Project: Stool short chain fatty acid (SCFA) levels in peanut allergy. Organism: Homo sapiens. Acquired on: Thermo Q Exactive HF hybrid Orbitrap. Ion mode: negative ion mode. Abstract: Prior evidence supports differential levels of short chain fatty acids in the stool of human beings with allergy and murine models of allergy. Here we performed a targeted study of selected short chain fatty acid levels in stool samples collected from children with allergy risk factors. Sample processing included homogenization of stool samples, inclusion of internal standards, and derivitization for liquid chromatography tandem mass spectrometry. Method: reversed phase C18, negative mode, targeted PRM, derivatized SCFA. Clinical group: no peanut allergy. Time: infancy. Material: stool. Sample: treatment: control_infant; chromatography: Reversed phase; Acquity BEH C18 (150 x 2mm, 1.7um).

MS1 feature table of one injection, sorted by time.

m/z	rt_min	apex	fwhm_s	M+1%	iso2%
255.858	4.14	1.9e4	13	-	-
233.856	4.14	1.3e4	17	-	-
396.892	4.14	1.3e4	18	-	-
263.856	4.14	1.1e4	26	-	-
154.868	4.14	1.0e4	8	-	-
191.019	4.14	9.9e3	2	-	-
254.892	4.14	9.7e3	10	-	-
262.893	4.14	8.7e3	7	-	-
201.906	4.14	2.1e4	33	-	-
190.947	4.14	1.3e4	14	-	-
217.884	4.14	1.3e4	18	-	-
340.860	4.14	1.3e4	8	-	-
195.927	4.14	1.1e4	19	-	-
319.810	4.14	1.1e4	18	-	-
225.846	4.14	8.1e3	5	-	-
205.029	4.14	8.0e3	10	-	-
203.879	4.14	6.9e3	3	-	-
248.922	4.14	6.8e3	3	-	-
156.865	4.14	6.4e3	2	-	-
228.903	4.14	6.3e3	5	-	-
251.822	4.15	2.5e4	27	-	-
195.924	4.15	1.8e4	11	-	-
175.924	4.15	1.5e4	9	-	-
200.881	4.15	1.4e4	15	-	-
242.875	4.15	1.2e4	8	-	-
220.950	4.15	1.1e4	5	-	-
212.911	4.15	9.1e3	27	-	-
207.890	4.15	7.8e3	8	-	-
200.933	4.15	7.4e3	2	-	-
193.932	4.15	2.4e4	27	-	-
193.815	4.15	2.1e4	12	-	-
235.991	4.15	2.1e4	3	-	-
198.922	4.15	1.3e4	5	-	-
193.926	4.15	1.3e4	2	-	-
198.895	4.15	1.2e4	8	-	-
227.913	4.15	9.4e3	5	-	-
236.858	4.15	7.0e3	3	-	-
311.834	4.15	2.3e4	31	-	-
236.878	4.15	2.1e4	27	-	-
179.892	4.15	1.9e4	21	-	-
253.820	4.15	1.1e4	16	-	-
231.871	4.15	1.0e4	18	-	-
218.866	4.15	9.9e3	15	-	-
248.900	4.15	8.9e3	8	-	-
182.057	4.15	8.8e3	4	-	-
172.831	4.15	8.4e3	10	-	-
194.946	4.15	7.6e3	3	-	-
176.817	4.15	7.6e3	2	-	-
227.967	4.15	7.3e3	3	-	-
182.988	4.15	6.7e3	2	-	-
254.880	4.15	6.7e3	3	-	-
213.880	4.15	6.4e3	2	-	-
185.916	4.16	3.2e4	50	-	-
171.946	4.16	3.1e4	18	-	-
223.902	4.16	2.2e4	10	-	-
321.904	4.16	1.6e4	52	-	-
292.909	4.16	1.3e4	36	-	-
333.899	4.16	1.2e4	2	-	-
266.855	4.16	1.0e4	11	-	-
235.962	4.16	1.0e4	31	-	-
228.964	4.16	9.3e3	14	-	-
191.019	4.16	8.5e3	2	-	-
259.897	4.16	8.3e3	4	-	-
193.926	4.16	1.4e4	14	-	-
177.865	4.16	1.1e4	72	-	-
247.885	4.16	1.0e4	9	-	-
242.887	4.16	1.0e4	41	-	-
191.107	4.16	8.7e3	5	-	-
264.873	4.16	8.4e3	6	-	-
163.023	4.16	8.3e3	5	-	-
325.902	4.17	1.8e4	41	-	-
207.878	4.17	1.5e4	7	-	-
243.926	4.17	1.3e4	27	-	-
220.849	4.17	1.2e4	12	-	-
157.931	4.17	1.1e4	14	-	-
207.783	4.17	7.8e3	1	-	-
205.787	4.17	7.6e3	5	-	-
363.870	4.17	7.4e3	3	-	-
163.061	4.17	7.3e3	6	-	-
190.881	4.17	7.0e3	1	-	-
387.835	4.17	6.4e3	3	-	-
166.894	4.17	1.6e4	9	-	-
191.019	4.17	1.1e4	2	-	-
283.955	4.17	9.0e3	52	-	-
237.898	4.18	1.3e4	14	-	-
223.918	4.18	7.4e3	4	-	-
160.917	4.18	8.7e3	3	-	-
268.869	4.18	8.1e3	4	-	-
222.916	4.18	7.2e3	3	-	-
207.984	4.19	1.6e4	11	-	-
172.929	4.19	1.5e4	25	-	-
378.779	4.19	1.0e4	28	-	-
316.849	4.19	9.4e3	3	-	-
159.102	4.19	9.0e3	3	-	-
203.879	4.19	6.9e3	1	-	-
161.925	4.19	6.9e3	2	-	-
209.929	4.19	6.8e3	3	-	-
181.889	4.19	6.6e3	5	-	-
188.949	4.19	6.2e3	1	-	-
235.990	4.19	2.3e4	7	-	-
